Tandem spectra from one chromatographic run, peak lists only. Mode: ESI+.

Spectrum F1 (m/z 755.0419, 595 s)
```text
117.091, 91.46;
148.998, 70.31;
175.134, 89.31;
184.074, 100.00;
389.253, 85.60;
447.296, 94.68;
505.337, 88.77;
563.379, 75.24;
621.421, 72.56;
679.460, 66.60
```

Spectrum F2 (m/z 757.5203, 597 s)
```text
117.092, 2.69;
184.074, 10.60;
186.125, 2.02;
389.254, 2.73;
447.295, 3.46;
505.336, 3.23;
563.379, 2.84;
621.420, 2.43;
679.458, 2.23;
757.519, 100.00
```

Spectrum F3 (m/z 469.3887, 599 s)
```text
332.098, 1.13;
466.538, 11.57;
467.538, 6.46;
469.388, 100.00
```

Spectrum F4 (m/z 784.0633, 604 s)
```text
117.092, 5.48;
175.133, 4.67;
184.074, 100.00;
185.077, 4.30;
233.175, 4.54;
389.252, 4.91;
447.295, 5.35;
505.336, 5.31;
621.422, 4.30;
679.463, 4.56
```

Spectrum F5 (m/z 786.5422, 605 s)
```text
117.092, 2.44;
184.074, 47.66;
186.126, 2.50;
389.253, 2.75;
447.294, 3.50;
505.335, 3.38;
563.379, 3.33;
621.421, 3.39;
679.460, 2.38;
786.541, 100.00
```

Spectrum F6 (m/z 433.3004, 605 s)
```text
179.002, 36.57;
194.998, 38.33;
197.012, 92.19;
198.991, 55.18;
213.007, 98.05;
214.987, 52.54;
229.003, 100.00;
247.013, 40.23;
267.091, 33.47;
433.301, 32.15
```

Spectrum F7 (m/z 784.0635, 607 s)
```text
117.092, 22.40;
175.133, 16.85;
184.074, 100.00;
389.254, 16.96;
447.294, 20.17;
505.336, 21.36;
563.378, 20.21;
621.420, 17.24;
679.462, 17.55;
737.506, 14.10
```

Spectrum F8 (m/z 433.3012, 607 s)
```text
179.003, 35.89;
194.996, 37.92;
197.013, 98.24;
198.992, 55.71;
213.008, 100.00;
214.987, 53.17;
229.003, 89.16;
247.014, 47.05;
267.092, 29.79;
433.298, 36.62
```

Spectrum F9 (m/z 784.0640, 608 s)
```text
117.091, 21.01;
175.133, 17.68;
184.074, 100.00;
186.124, 17.90;
389.253, 21.63;
447.294, 26.34;
505.336, 24.60;
563.379, 21.73;
621.422, 18.38;
679.460, 18.02
```

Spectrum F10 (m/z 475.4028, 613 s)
```text
121.015, 13.40;
137.009, 30.10;
153.005, 17.64;
155.019, 31.25;
171.014, 100.00;
172.015, 11.32;
223.118, 10.37;
391.311, 11.85;
473.348, 8.48;
475.406, 11.52
```

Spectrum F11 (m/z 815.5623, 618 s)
```text
117.091, 2.57;
175.133, 1.90;
389.252, 3.18;
447.294, 3.56;
505.337, 3.84;
563.377, 2.96;
621.420, 3.41;
679.463, 3.44;
737.505, 2.17;
815.561, 100.00
```

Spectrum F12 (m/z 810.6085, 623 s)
```text
117.091, 65.77;
175.134, 64.60;
186.125, 59.96;
389.254, 83.11;
447.292, 74.71;
505.336, 100.00;
563.380, 60.64;
621.419, 80.52;
679.463, 67.24;
737.502, 49.83
```

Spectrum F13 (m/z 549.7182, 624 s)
```text
175.068, 24.87;
279.283, 23.47;
280.265, 18.43;
282.281, 100.00;
296.257, 46.09;
297.293, 25.22;
313.288, 24.17;
494.009, 19.82;
546.491, 24.35;
547.464, 21.04
```

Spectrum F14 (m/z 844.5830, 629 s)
```text
117.091, 2.34;
186.124, 2.37;
389.254, 3.36;
447.294, 3.84;
505.337, 3.42;
563.380, 3.60;
621.420, 3.52;
679.463, 3.38;
737.504, 2.81;
844.582, 100.00
```

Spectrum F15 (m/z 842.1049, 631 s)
```text
117.091, 75.63;
175.133, 66.16;
186.125, 59.67;
389.252, 76.90;
447.296, 84.72;
505.337, 94.68;
563.377, 100.00;
621.420, 94.87;
679.462, 93.90;
737.503, 73.39
```

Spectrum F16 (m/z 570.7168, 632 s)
```text
117.090, 1.94;
174.072, 1.51;
389.250, 3.35;
447.295, 4.37;
496.332, 1.50;
505.344, 3.67;
563.382, 3.79;
568.716, 2.60;
569.048, 2.40;
570.717, 100.00
```

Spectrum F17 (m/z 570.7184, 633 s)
```text
117.090, 1.85;
175.134, 1.61;
389.254, 2.80;
438.280, 1.50;
447.294, 2.72;
448.295, 1.82;
467.310, 1.59;
505.338, 2.89;
563.377, 2.55;
570.719, 100.00
```

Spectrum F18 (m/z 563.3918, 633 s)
```text
117.091, 44.34;
313.198, 44.17;
331.210, 45.00;
380.245, 42.94;
389.251, 69.38;
409.271, 48.36;
438.289, 54.39;
447.294, 100.00;
496.334, 41.09;
505.336, 58.01
```

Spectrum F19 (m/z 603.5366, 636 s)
```text
109.100, 4.31;
135.117, 6.45;
149.128, 3.41;
197.009, 5.29;
198.993, 3.38;
213.008, 3.19;
265.256, 5.95;
549.241, 3.74;
601.529, 100.00;
603.539, 38.84
```

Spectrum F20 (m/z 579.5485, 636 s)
```text
282.281, 58.01;
295.276, 26.66;
296.259, 86.82;
299.307, 24.08;
310.312, 100.00;
313.287, 34.30;
324.290, 47.31;
327.338, 32.15;
577.522, 35.79;
579.547, 37.35
```

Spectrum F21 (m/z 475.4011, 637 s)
```text
121.015, 11.35;
137.007, 23.71;
153.002, 41.72;
155.019, 32.01;
171.015, 100.00;
172.015, 9.44;
173.028, 7.95;
223.120, 12.28;
251.049, 9.65;
473.346, 8.66
```

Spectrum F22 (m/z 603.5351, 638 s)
```text
109.103, 3.04;
123.114, 3.44;
149.134, 3.06;
197.011, 2.98;
213.007, 3.00;
229.004, 5.54;
265.254, 6.02;
557.505, 5.03;
601.531, 100.00;
603.536, 35.01
```

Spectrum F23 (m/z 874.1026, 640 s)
```text
117.091, 3.00;
389.249, 2.75;
447.294, 3.62;
563.376, 3.11;
621.416, 3.32;
679.464, 2.81;
737.500, 3.76;
795.547, 2.71;
872.595, 11.41;
874.104, 100.00
```

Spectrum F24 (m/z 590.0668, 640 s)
```text
331.211, 2.68;
409.776, 2.85;
438.288, 2.42;
438.795, 2.22;
447.289, 5.25;
505.329, 2.33;
563.379, 3.96;
587.507, 4.07;
587.555, 3.01;
590.066, 100.00
```

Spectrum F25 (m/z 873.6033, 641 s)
```text
117.091, 3.59;
175.132, 2.93;
389.251, 2.94;
447.295, 4.96;
505.336, 3.46;
563.376, 4.55;
621.421, 4.25;
679.463, 3.35;
737.506, 3.27;
873.603, 100.00
```

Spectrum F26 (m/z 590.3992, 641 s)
```text
117.091, 1.79;
331.212, 1.82;
389.253, 3.67;
409.265, 2.59;
438.789, 3.21;
447.297, 3.47;
496.330, 1.69;
505.339, 4.19;
563.378, 3.55;
590.400, 100.00
```

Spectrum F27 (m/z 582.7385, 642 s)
```text
117.091, 21.00;
282.281, 100.00;
296.260, 21.70;
310.312, 28.59;
324.290, 24.83;
389.252, 33.62;
409.269, 25.56;
438.290, 33.28;
447.293, 42.99;
505.339, 27.93
```

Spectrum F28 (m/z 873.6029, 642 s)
```text
117.091, 3.22;
389.252, 3.13;
447.293, 3.72;
505.336, 3.58;
563.380, 3.31;
621.419, 4.11;
679.463, 3.67;
737.504, 3.55;
795.544, 2.55;
873.602, 100.00
```

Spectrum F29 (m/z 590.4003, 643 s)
```text
117.089, 2.04;
371.243, 2.01;
380.252, 1.88;
389.253, 3.42;
409.266, 1.80;
447.294, 3.01;
467.308, 1.67;
505.336, 3.74;
563.380, 4.44;
590.401, 100.00
```

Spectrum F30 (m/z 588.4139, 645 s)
```text
117.092, 36.35;
313.201, 35.86;
371.244, 35.40;
380.244, 36.28;
389.253, 71.19;
409.266, 38.65;
438.290, 52.25;
447.296, 100.00;
505.340, 57.13;
563.378, 53.71
```

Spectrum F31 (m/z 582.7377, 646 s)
```text
117.091, 49.39;
331.210, 37.96;
380.247, 51.07;
389.252, 76.42;
409.268, 61.91;
438.291, 61.13;
447.294, 100.00;
467.312, 40.84;
496.330, 39.21;
505.336, 57.62
```

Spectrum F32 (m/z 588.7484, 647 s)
```text
117.091, 39.14;
175.134, 38.79;
313.199, 33.06;
380.251, 35.01;
389.252, 73.93;
409.266, 37.65;
438.294, 32.71;
447.294, 100.00;
505.340, 77.78;
563.379, 84.42
```

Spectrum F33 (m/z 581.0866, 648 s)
```text
282.281, 81.45;
310.313, 58.50;
324.290, 79.00;
380.247, 68.75;
389.254, 81.64;
409.268, 77.54;
438.289, 72.71;
447.295, 100.00;
467.310, 74.66;
505.336, 67.53
```

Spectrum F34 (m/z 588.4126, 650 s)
```text
175.132, 61.72;
371.237, 48.75;
389.252, 100.00;
409.269, 69.43;
438.287, 50.93;
447.298, 82.08;
496.334, 48.75;
505.340, 78.71;
558.018, 62.65;
563.383, 81.49
```

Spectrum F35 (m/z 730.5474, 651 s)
```text
121.101, 5.79;
183.043, 6.34;
247.243, 3.99;
265.254, 13.54;
339.290, 10.82;
601.518, 16.46;
602.523, 8.22;
603.536, 100.00;
604.538, 40.75;
605.541, 8.34
```

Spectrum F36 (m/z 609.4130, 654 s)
```text
117.091, 2.38;
282.280, 6.75;
308.299, 5.16;
325.322, 2.99;
389.252, 2.69;
409.269, 2.79;
447.295, 3.51;
563.379, 2.41;
563.552, 2.22;
609.413, 100.00
```

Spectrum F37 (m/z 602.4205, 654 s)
```text
117.092, 35.59;
175.133, 40.92;
380.247, 67.51;
389.253, 68.55;
409.273, 52.36;
438.288, 62.35;
447.295, 100.00;
467.310, 49.84;
496.329, 45.64;
505.336, 61.47
```

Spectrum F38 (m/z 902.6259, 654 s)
```text
117.091, 2.60;
186.125, 3.31;
389.251, 3.07;
447.292, 3.68;
505.338, 3.90;
563.379, 2.92;
621.422, 3.58;
679.462, 4.16;
737.502, 2.72;
902.624, 100.00
```

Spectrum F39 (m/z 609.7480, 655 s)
```text
117.092, 1.91;
371.242, 1.77;
389.254, 2.60;
409.267, 2.47;
438.288, 2.73;
447.296, 3.52;
467.309, 1.91;
505.337, 3.07;
563.380, 2.35;
609.748, 100.00
```

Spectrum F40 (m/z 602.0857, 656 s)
```text
117.091, 63.33;
380.247, 62.11;
389.254, 100.00;
409.269, 85.55;
438.290, 73.83;
447.295, 99.27;
467.312, 65.38;
496.329, 55.52;
505.333, 65.87;
563.381, 55.96
```

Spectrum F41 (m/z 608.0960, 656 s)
```text
175.133, 46.53;
310.312, 70.61;
380.248, 51.81;
389.251, 69.04;
409.269, 66.50;
438.290, 64.45;
447.294, 100.00;
467.309, 58.35;
505.335, 77.29;
563.378, 85.64
```

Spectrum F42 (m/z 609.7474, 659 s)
```text
117.091, 1.68;
380.249, 1.84;
389.253, 2.97;
409.267, 1.97;
438.289, 1.94;
447.294, 2.97;
467.312, 1.86;
505.335, 2.69;
563.378, 2.34;
609.747, 100.00
```

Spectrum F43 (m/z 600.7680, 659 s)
```text
117.090, 45.41;
313.201, 47.56;
351.226, 50.05;
380.248, 77.64;
389.251, 89.21;
409.267, 84.57;
438.287, 81.98;
447.294, 100.00;
467.309, 71.00;
505.336, 67.53
```

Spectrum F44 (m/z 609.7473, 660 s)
```text
313.199, 1.24;
380.245, 1.47;
389.253, 2.95;
409.271, 1.80;
438.290, 1.78;
447.294, 3.81;
467.309, 1.41;
505.334, 2.55;
563.381, 2.15;
609.747, 100.00
```

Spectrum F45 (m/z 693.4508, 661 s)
```text
190.904, 2.43;
255.136, 16.98;
256.137, 1.98;
273.146, 1.57;
461.305, 100.00;
462.307, 28.52;
463.313, 4.39;
479.321, 1.53;
691.492, 1.39;
693.450, 84.08
```

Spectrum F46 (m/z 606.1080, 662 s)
```text
117.091, 72.46;
310.312, 54.69;
389.252, 100.00;
409.267, 62.94;
438.291, 65.67;
447.293, 77.44;
467.310, 63.77;
505.340, 73.10;
563.378, 66.85;
603.535, 64.94
```

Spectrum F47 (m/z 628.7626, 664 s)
```text
319.226, 4.29;
389.260, 2.38;
409.270, 2.36;
447.295, 3.10;
467.309, 3.87;
496.331, 3.67;
505.336, 2.96;
513.256, 2.56;
585.540, 5.21;
628.761, 100.00
```

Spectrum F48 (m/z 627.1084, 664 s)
```text
351.227, 16.74;
389.253, 18.60;
447.297, 25.10;
448.305, 15.19;
513.256, 42.24;
563.381, 19.41;
621.421, 15.11;
623.030, 15.11;
624.037, 100.00;
625.389, 19.65
```

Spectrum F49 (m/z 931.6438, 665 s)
```text
117.093, 3.56;
447.291, 3.07;
505.340, 3.61;
563.378, 3.43;
621.422, 2.89;
679.464, 2.82;
737.498, 4.22;
795.546, 3.31;
911.643, 2.84;
931.645, 100.00
```

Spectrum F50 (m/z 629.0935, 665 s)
```text
389.253, 3.56;
409.268, 3.54;
447.296, 5.11;
467.311, 2.93;
505.340, 2.66;
514.257, 4.39;
563.375, 2.97;
585.528, 2.60;
621.416, 3.69;
629.095, 100.00
```

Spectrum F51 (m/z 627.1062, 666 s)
```text
389.254, 21.63;
447.291, 27.39;
457.198, 44.41;
467.312, 21.07;
505.333, 26.22;
513.259, 100.00;
514.262, 39.79;
569.321, 38.28;
621.419, 28.98;
624.036, 38.99
```

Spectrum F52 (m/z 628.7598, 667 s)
```text
380.246, 2.57;
389.252, 3.74;
409.268, 2.63;
438.292, 3.18;
447.294, 4.35;
505.337, 3.68;
513.259, 2.63;
563.379, 2.96;
621.420, 3.77;
628.760, 100.00
```

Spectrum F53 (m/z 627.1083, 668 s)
```text
380.246, 50.15;
389.254, 73.00;
409.268, 64.94;
447.294, 100.00;
457.196, 55.91;
467.312, 62.16;
505.337, 66.55;
513.259, 94.97;
563.378, 72.95;
621.419, 67.43
```

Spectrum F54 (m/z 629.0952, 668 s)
```text
380.247, 1.84;
389.252, 2.85;
409.269, 2.06;
438.289, 2.03;
447.295, 3.42;
467.312, 2.32;
505.335, 2.59;
563.376, 2.46;
621.420, 3.42;
629.095, 100.00
```

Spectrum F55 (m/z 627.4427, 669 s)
```text
351.227, 51.51;
380.247, 51.81;
389.253, 91.02;
409.267, 85.69;
438.290, 92.38;
447.295, 100.00;
467.311, 65.62;
505.334, 88.87;
563.379, 89.99;
621.418, 83.25
```

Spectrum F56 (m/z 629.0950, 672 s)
```text
380.248, 2.19;
389.252, 2.85;
409.269, 2.19;
438.288, 2.01;
447.294, 3.47;
467.311, 2.00;
505.335, 2.70;
563.379, 2.70;
621.420, 2.64;
629.095, 100.00
```

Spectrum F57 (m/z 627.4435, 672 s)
```text
380.247, 45.48;
389.252, 89.60;
409.268, 54.93;
438.290, 47.29;
447.293, 100.00;
467.310, 51.42;
496.333, 45.29;
505.336, 77.88;
563.378, 59.18;
621.418, 73.63
```

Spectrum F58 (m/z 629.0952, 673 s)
```text
380.247, 1.75;
389.253, 2.87;
409.270, 2.35;
438.289, 2.11;
447.294, 3.28;
467.309, 1.78;
505.336, 2.63;
563.377, 2.44;
621.419, 2.90;
629.095, 100.00
```

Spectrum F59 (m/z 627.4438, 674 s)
```text
117.091, 43.02;
380.247, 55.81;
389.252, 99.85;
409.268, 64.16;
438.290, 62.79;
447.295, 100.00;
467.308, 47.29;
505.336, 83.40;
563.377, 69.38;
621.421, 86.28
```

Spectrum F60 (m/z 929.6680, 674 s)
```text
175.135, 69.43;
186.125, 65.09;
389.253, 65.33;
447.294, 96.29;
505.336, 70.56;
563.379, 84.62;
621.419, 100.00;
679.462, 83.74;
737.503, 87.01;
795.547, 79.25
```

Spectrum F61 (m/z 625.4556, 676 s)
```text
389.253, 15.04;
409.267, 9.11;
438.288, 9.78;
447.294, 15.38;
467.311, 9.28;
505.337, 9.81;
540.008, 10.50;
621.421, 12.63;
622.031, 100.00;
623.033, 25.22
```

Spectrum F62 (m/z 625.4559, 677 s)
```text
389.254, 8.43;
409.268, 7.43;
438.289, 8.13;
447.294, 10.10;
505.333, 7.74;
540.005, 11.68;
563.378, 8.83;
621.422, 7.68;
622.031, 100.00;
623.033, 25.63
```

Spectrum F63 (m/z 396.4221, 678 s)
```text
130.160, 13.37;
284.298, 3.80;
340.360, 13.70;
341.361, 2.58;
379.322, 4.88;
396.421, 100.00
```

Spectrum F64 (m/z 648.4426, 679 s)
```text
380.246, 1.70;
409.269, 3.40;
438.286, 2.51;
447.296, 2.84;
467.310, 2.73;
505.333, 2.19;
563.377, 2.01;
628.764, 1.86;
629.089, 1.81;
648.442, 100.00
```

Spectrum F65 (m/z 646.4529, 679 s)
```text
115.076, 60.84;
186.123, 65.72;
380.250, 73.05;
389.255, 82.47;
438.287, 93.90;
447.297, 88.96;
467.312, 100.00;
505.338, 73.88;
563.381, 61.82;
621.423, 93.46
```

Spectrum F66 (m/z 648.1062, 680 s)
```text
389.252, 3.28;
409.267, 2.54;
438.287, 4.00;
447.294, 3.80;
467.306, 2.74;
496.327, 2.19;
505.333, 2.51;
563.377, 2.54;
621.421, 4.07;
648.107, 100.00
```

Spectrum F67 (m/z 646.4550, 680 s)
```text
389.253, 86.62;
409.269, 82.81;
438.295, 79.30;
438.792, 68.12;
447.296, 100.00;
467.307, 66.16;
496.333, 79.20;
505.339, 75.93;
563.380, 81.40;
621.418, 75.24
```

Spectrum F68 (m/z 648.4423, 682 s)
```text
389.253, 3.12;
409.267, 2.47;
438.287, 3.18;
447.294, 3.74;
467.314, 2.75;
496.331, 1.94;
505.334, 2.62;
563.378, 2.18;
621.422, 2.54;
648.442, 100.00
```

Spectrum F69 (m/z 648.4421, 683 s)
```text
380.247, 1.94;
389.253, 2.54;
409.269, 2.33;
438.291, 2.18;
447.295, 2.80;
467.311, 1.95;
505.337, 2.53;
563.378, 2.35;
621.417, 2.51;
648.442, 100.00
```

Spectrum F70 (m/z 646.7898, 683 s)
```text
380.246, 55.76;
389.252, 85.64;
409.268, 90.38;
438.289, 82.86;
447.295, 100.00;
467.308, 80.52;
496.332, 50.05;
505.337, 83.11;
563.376, 66.02;
621.420, 69.58
```

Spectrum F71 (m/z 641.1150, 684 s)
```text
380.249, 84.13;
389.250, 63.87;
409.267, 100.00;
438.288, 88.67;
447.294, 87.84;
467.309, 72.66;
496.331, 59.08;
505.335, 72.27;
638.093, 59.81;
638.426, 63.18
```

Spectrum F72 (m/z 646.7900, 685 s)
```text
380.250, 52.98;
389.252, 80.13;
409.270, 68.75;
438.289, 67.48;
447.295, 100.00;
467.309, 80.13;
496.333, 52.88;
505.338, 73.58;
563.378, 57.52;
621.419, 70.85
```

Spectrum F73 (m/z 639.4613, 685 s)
```text
380.248, 81.01;
389.253, 70.26;
409.268, 100.00;
409.768, 42.99;
438.289, 82.81;
438.791, 49.73;
447.295, 82.18;
467.310, 81.59;
496.332, 68.80;
505.334, 51.22
```

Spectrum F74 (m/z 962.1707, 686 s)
```text
505.340, 2.06;
563.380, 2.07;
621.419, 2.34;
679.462, 2.23;
737.502, 2.38;
795.545, 2.20;
959.644, 9.58;
960.145, 10.44;
960.665, 100.00;
962.169, 25.07
```

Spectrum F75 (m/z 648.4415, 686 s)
```text
389.252, 2.30;
409.267, 1.98;
438.289, 2.09;
447.294, 2.90;
467.308, 1.84;
496.332, 1.72;
505.337, 2.29;
563.379, 2.14;
621.420, 2.31;
648.442, 100.00
```

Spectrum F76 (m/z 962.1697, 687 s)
```text
447.294, 2.13;
563.379, 2.31;
621.417, 2.18;
679.463, 2.41;
737.505, 2.33;
795.550, 2.24;
959.642, 12.53;
960.144, 11.83;
960.664, 100.00;
962.171, 24.66
```

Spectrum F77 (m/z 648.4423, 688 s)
```text
389.252, 2.12;
409.267, 1.98;
438.288, 2.18;
447.294, 2.93;
467.311, 1.86;
496.331, 1.60;
505.336, 2.34;
563.378, 2.01;
621.420, 2.40;
648.442, 100.00
```

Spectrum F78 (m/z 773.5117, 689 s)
```text
170.981, 5.17;
327.227, 9.20;
469.270, 9.20;
470.268, 4.10;
491.251, 8.11;
648.110, 4.52;
770.475, 3.97;
770.520, 4.48;
771.487, 23.74;
773.509, 100.00
```

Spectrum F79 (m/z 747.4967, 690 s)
```text
148.998, 100.00;
265.253, 10.11;
469.271, 19.57;
601.515, 14.36;
603.537, 79.83;
604.537, 30.22;
623.505, 21.70;
625.519, 67.09;
745.476, 15.87;
747.495, 93.16
```

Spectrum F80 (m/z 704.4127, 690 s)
```text
109.101, 4.74;
577.519, 38.18;
578.528, 11.63;
648.107, 90.23;
648.442, 100.00;
648.780, 48.05;
649.111, 24.37;
649.438, 13.57;
701.431, 5.89;
701.534, 4.02
```

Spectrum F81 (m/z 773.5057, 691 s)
```text
327.228, 12.03;
328.243, 2.37;
469.267, 7.84;
491.250, 11.22;
492.255, 2.34;
648.771, 3.20;
770.502, 2.83;
771.434, 2.91;
771.496, 14.69;
773.506, 100.00
```

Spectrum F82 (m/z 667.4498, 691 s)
```text
115.079, 3.19;
409.272, 3.65;
447.297, 3.42;
467.314, 4.30;
648.110, 26.22;
648.442, 29.49;
648.778, 13.65;
649.114, 4.64;
649.441, 3.11;
667.454, 100.00
```

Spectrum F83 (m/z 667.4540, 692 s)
```text
409.269, 2.65;
438.291, 3.13;
447.296, 4.45;
467.312, 2.53;
505.334, 2.68;
648.108, 12.56;
648.440, 7.37;
648.779, 4.88;
649.109, 3.18;
667.453, 100.00
```

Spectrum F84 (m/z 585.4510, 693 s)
```text
282.275, 5.79;
299.309, 4.03;
529.385, 10.76;
582.367, 4.60;
583.509, 5.93;
585.449, 100.00
```

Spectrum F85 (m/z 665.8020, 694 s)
```text
117.091, 64.36;
136.062, 82.47;
380.249, 84.91;
389.258, 61.72;
409.269, 61.47;
438.288, 100.00;
447.294, 71.53;
505.337, 82.08;
563.377, 69.58;
648.446, 63.67
```

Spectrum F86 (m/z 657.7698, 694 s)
```text
380.241, 5.88;
389.250, 6.74;
408.259, 6.36;
409.265, 8.87;
438.287, 7.48;
449.308, 10.92;
505.334, 7.00;
621.415, 6.46;
642.446, 6.20;
657.775, 100.00
```

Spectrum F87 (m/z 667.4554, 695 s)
```text
389.251, 2.94;
409.273, 2.38;
438.291, 3.34;
447.293, 4.03;
467.308, 3.44;
496.324, 2.04;
505.336, 2.31;
621.416, 2.00;
648.110, 2.82;
667.453, 100.00
```

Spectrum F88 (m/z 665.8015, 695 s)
```text
371.241, 54.10;
389.252, 59.67;
409.271, 69.43;
409.770, 48.63;
438.291, 58.40;
447.294, 100.00;
467.307, 73.19;
496.331, 49.15;
563.377, 55.81;
621.423, 48.36
```

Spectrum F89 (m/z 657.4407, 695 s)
```text
175.133, 9.37;
389.247, 10.48;
409.265, 13.16;
409.771, 8.44;
438.289, 14.88;
447.295, 13.13;
467.311, 13.41;
496.332, 11.09;
505.332, 8.69;
657.437, 100.00
```

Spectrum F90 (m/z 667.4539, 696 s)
```text
380.246, 2.14;
409.268, 2.71;
409.767, 1.77;
438.287, 2.59;
447.295, 3.59;
467.309, 2.19;
505.335, 3.17;
563.374, 2.42;
621.419, 2.57;
667.454, 100.00
```

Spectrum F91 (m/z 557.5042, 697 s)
```text
554.397, 1.28;
554.871, 0.90;
557.503, 100.00
```

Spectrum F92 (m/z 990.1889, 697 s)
```text
447.299, 3.44;
505.332, 2.81;
563.380, 2.60;
621.419, 3.23;
679.466, 5.54;
737.509, 3.17;
795.549, 3.26;
853.585, 3.63;
988.668, 23.98;
990.187, 100.00
```

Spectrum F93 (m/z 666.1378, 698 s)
```text
380.248, 51.17;
389.254, 68.80;
409.268, 80.62;
438.288, 79.59;
447.293, 100.00;
467.309, 82.96;
496.331, 79.83;
505.335, 82.03;
563.378, 75.05;
621.422, 74.32
```

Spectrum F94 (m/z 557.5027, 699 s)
```text
557.504, 100.00
```

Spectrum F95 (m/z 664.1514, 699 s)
```text
380.247, 68.02;
389.254, 77.73;
409.268, 86.87;
438.291, 84.23;
447.293, 100.00;
467.310, 75.63;
496.331, 63.13;
505.336, 60.94;
563.377, 57.52;
621.420, 73.54
```

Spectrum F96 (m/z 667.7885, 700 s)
```text
380.248, 1.88;
389.252, 2.75;
409.269, 2.63;
438.288, 2.27;
447.294, 2.67;
467.310, 2.58;
496.331, 1.81;
505.336, 2.49;
621.419, 2.52;
667.789, 100.00
```

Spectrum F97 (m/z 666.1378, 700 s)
```text
380.246, 64.60;
389.252, 90.77;
409.268, 78.12;
438.289, 95.70;
447.293, 100.00;
467.310, 65.09;
496.331, 58.54;
505.337, 77.73;
563.378, 73.34;
621.421, 79.74
```

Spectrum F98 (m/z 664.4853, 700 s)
```text
380.249, 46.31;
389.252, 61.13;
409.269, 71.78;
438.287, 85.21;
447.295, 100.00;
467.310, 82.18;
496.332, 49.85;
505.337, 74.17;
563.380, 56.25;
621.420, 58.30
```

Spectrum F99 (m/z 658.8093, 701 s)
```text
117.091, 56.05;
380.246, 72.02;
389.255, 51.03;
409.268, 93.46;
409.771, 52.39;
438.289, 100.00;
438.789, 49.27;
447.296, 80.18;
467.312, 81.15;
496.332, 77.15
```

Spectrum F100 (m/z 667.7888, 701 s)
```text
389.253, 1.91;
409.268, 2.49;
438.288, 2.59;
447.293, 2.38;
467.310, 2.15;
496.331, 1.77;
505.336, 1.72;
563.376, 2.01;
621.420, 2.19;
667.789, 100.00
```

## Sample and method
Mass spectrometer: maXis
Study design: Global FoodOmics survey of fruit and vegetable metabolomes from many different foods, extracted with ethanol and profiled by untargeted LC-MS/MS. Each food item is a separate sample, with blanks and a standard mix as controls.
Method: C18 RP-UHPLC positive maXis
Run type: blank
Data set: GFOP - Food - Plate16 fruit/veg
